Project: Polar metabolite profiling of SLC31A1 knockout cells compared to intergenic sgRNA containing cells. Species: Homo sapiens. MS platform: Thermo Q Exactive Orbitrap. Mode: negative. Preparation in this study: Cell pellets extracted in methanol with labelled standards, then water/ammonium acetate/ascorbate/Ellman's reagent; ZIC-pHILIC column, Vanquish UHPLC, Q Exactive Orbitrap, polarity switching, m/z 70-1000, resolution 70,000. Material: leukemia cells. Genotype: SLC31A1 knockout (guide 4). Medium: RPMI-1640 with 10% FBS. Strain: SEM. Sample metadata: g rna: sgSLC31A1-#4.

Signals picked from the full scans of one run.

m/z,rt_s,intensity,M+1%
125.007,565,2.1e5,-
239.004,565,2.1e5,-
266.088,567,8.5e5,-
456.086,567,5.2e5,-
96.977,567,5.2e5,-
197.995,567,4.9e5,-
325.058,567,4.4e5,-
295.048,567,3.1e5,-
178.036,567,2.4e5,-
135.072,567,2.2e5,-
203.020,568,2.3e6,9
131.046,568,1.9e6,-
172.958,568,4.1e5,-
135.036,568,3.7e5,-
305.033,568,3.5e5,-
408.083,568,2.0e5,-
288.917,568,1.9e5,-
166.051,569,4.4e5,-
497.095,569,4.2e5,-
135.024,569,3.6e5,-
114.020,569,3.6e5,-
136.040,569,3.3e5,-
190.072,569,3.2e5,-
194.046,569,2.3e5,-
263.088,569,2.3e5,-
134.988,569,2.0e5,-
241.035,570,3.7e5,-
297.912,570,2.4e5,-
97.029,570,2.2e5,-
215.056,570,1.9e5,-
158.046,570,1.9e5,-
108.045,570,1.8e5,-
495.079,570,1.7e5,-
152.035,571,1.5e6,-
182.046,571,6.6e5,-
354.047,571,2.9e5,-
355.031,571,2.4e5,-
268.046,571,1.9e5,-
86.025,571,1.8e5,-
133.014,572,1.3e6,-
161.046,572,1.1e6,-
205.035,572,1.1e6,-
387.057,572,5.0e5,24
286.919,572,4.0e5,-
254.030,572,2.7e5,-
154.003,572,1.9e5,-
261.073,573,1.9e6,12
458.902,573,9.2e5,-
195.051,573,8.9e5,-
460.900,573,5.8e5,-
139.004,573,5.7e5,-
257.030,573,5.6e5,-
197.977,573,5.3e5,-
186.004,573,4.5e5,-
327.036,573,4.1e5,-
198.061,573,2.6e5,-
279.072,573,2.4e5,-
153.990,573,2.0e5,-
294.083,573,1.9e5,-
188.028,575,3.9e5,-
235.037,575,3.8e5,-
164.035,575,2.1e5,-
212.056,575,1.7e5,-
313.057,577,3.2e5,-
348.057,579,4.1e5,-
180.030,579,3.4e5,-
231.062,579,3.4e5,-
224.020,579,2.4e5,-
154.051,579,2.3e5,-
170.046,579,1.8e5,-
372.075,580,4.8e5,-
342.064,580,3.9e5,-
210.041,580,3.2e5,-
185.987,580,2.9e5,-
563.986,580,2.1e5,-
213.004,580,2.0e5,-
223.025,582,2.3e5,-
183.013,582,2.0e5,-
242.031,582,2.0e5,-
331.031,582,1.9e5,-
290.060,582,1.8e5,-
249.050,582,1.7e5,-
288.084,583,9.8e5,-
273.061,583,8.5e5,-
299.041,583,7.7e5,-
348.075,583,4.8e5,-
137.024,583,4.4e5,-
269.030,583,4.3e5,-
356.062,583,4.3e5,-
420.096,583,3.0e5,-
197.913,583,2.5e5,-
371.062,583,2.5e5,-
296.099,583,2.2e5,-
200.028,583,2.1e5,-
373.078,583,2.0e5,-
153.019,584,8.8e5,-
393.104,584,5.6e5,-
291.072,584,5.6e5,-
405.068,584,4.6e5,-
322.078,584,4.0e5,-
178.015,584,3.3e5,-
421.099,584,2.9e5,-
216.099,584,2.7e5,-
341.052,584,2.7e5,-
211.025,585,7.3e5,-
197.996,585,5.5e5,-
321.064,585,5.0e5,-
448.078,585,5.0e5,-
373.042,585,3.2e5,-
135.035,585,3.0e5,-
330.083,585,2.3e5,-
222.004,585,2.0e5,-
312.073,585,1.7e5,-
351.093,586,2.0e6,11
449.074,586,1.9e6,20
326.052,586,1.3e6,21
317.052,586,1.2e6,-
309.046,586,8.2e5,-
439.090,586,3.7e5,-
108.042,586,3.6e5,-
343.067,586,2.6e5,-
196.062,586,2.4e5,-
397.099,586,2.2e5,-
198.059,586,2.1e5,-
285.062,586,1.9e5,-
197.046,586,1.7e5,-
301.057,587,4.7e5,-
339.058,587,3.9e5,-
282.062,587,3.7e5,-
254.067,587,3.3e5,-
364.089,587,3.2e5,-
255.051,587,2.7e5,-
328.068,587,2.5e5,-
444.078,587,2.4e5,-
212.056,587,2.4e5,-
347.044,587,2.1e5,-
236.020,587,1.9e5,-
431.083,587,1.8e5,-
467.104,587,1.7e5,-
304.068,588,2.2e6,16
214.049,588,1.5e6,-
173.009,588,1.2e6,-
381.104,588,1.2e6,18
271.046,588,8.3e5,-
240.051,588,7.3e5,-
314.052,588,5.9e5,-
279.036,588,4.6e5,-
270.062,588,4.5e5,-
381.068,588,3.1e5,-
146.039,588,3.1e5,-
234.026,588,3.0e5,-
258.062,588,2.9e5,-
377.054,588,2.5e5,-
215.056,588,2.3e5,-
151.004,588,2.3e5,-
451.090,588,2.3e5,-
358.078,588,2.2e5,-
235.010,588,1.9e5,-
362.073,588,1.9e5,-
399.057,588,1.9e5,-
349.060,588,1.8e5,-
321.047,590,8.7e5,-
78.959,590,5.9e5,-
219.015,590,4.9e5,-
311.062,590,3.8e5,-
122.985,590,3.7e5,-
167.035,590,2.7e5,-
449.093,590,2.0e5,-
244.059,591,2.3e6,-
152.060,591,1.6e6,-
102.056,591,1.4e6,-
384.057,591,8.4e5,24
337.078,591,8.1e5,-
315.081,591,7.1e5,-
361.078,591,6.7e5,-
348.094,591,6.3e5,-
197.977,591,4.8e5,-
378.104,591,4.0e5,-
479.085,591,3.3e5,-
231.015,591,2.8e5,-
158.046,591,2.5e5,-
388.088,591,2.5e5,-
344.062,591,2.3e5,-
154.027,591,2.2e5,-
340.068,591,1.8e5,-
222.034,591,1.7e5,-
425.094,591,1.7e5,-
347.062,592,2.1e6,17
192.051,592,1.0e6,-
131.035,592,8.4e5,-
162.041,592,8.3e5,-
292.067,592,7.4e5,-
227.020,592,6.7e5,-
267.015,592,6.1e5,-
391.088,592,5.8e5,-
236.077,592,5.4e5,-
239.020,592,5.1e5,-
329.112,592,4.6e5,-
168.027,592,4.2e5,-
419.083,592,3.6e5,-
